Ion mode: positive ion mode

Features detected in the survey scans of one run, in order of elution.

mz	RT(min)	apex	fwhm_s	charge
330.035	0.82	7.5e3	6	-
181.026	0.82	5.8e3	3	-
180.540	0.82	3.6e3	6	-
171.536	0.83	1.8e4	6	-
162.530	0.83	1.3e4	6	2
203.008	0.83	1.2e4	4	-
192.008	0.83	6.4e3	6	-
380.995	0.83	5.1e3	4	-
213.509	0.83	3.8e3	6	-
402.012	0.83	3.3e3	8	-
261.057	0.83	1.2e4	6	1
317.218	0.83	6.1e3	4	1
210.017	0.83	5.1e3	6	-
412.982	0.83	4.3e3	7	-
204.122	0.83	3.9e3	3	-
313.051	0.84	1.0e4	6	1
346.018	0.84	8.6e3	4	-
196.987	0.84	5.2e3	6	-
210.021	0.84	5.2e3	4	-
269.160	0.84	3.6e3	1	-
301.075	0.84	3.5e3	12	-
401.049	0.84	8.1e3	3	-
380.990	0.84	5.2e3	3	-
216.017	0.85	6.5e3	3	-
464.096	0.85	4.4e3	3	1
156.981	0.85	8.0e3	4	-
283.024	0.85	6.8e3	6	-
198.006	0.86	5.2e3	4	-
231.085	0.86	4.7e3	2	-
95.049	0.86	1.9e4	5	1
266.033	0.86	1.8e4	4	-
91.054	0.86	1.7e4	4	1
121.065	0.86	4.8e3	4	-
153.040	0.86	3.6e3	8	-
204.063	0.87	5.8e3	3	-
317.996	0.87	4.7e3	4	-
255.942	0.87	4.4e3	3	-
257.979	0.87	3.5e3	3	-
203.035	0.88	4.9e3	2	-
220.026	0.88	4.7e3	5	-
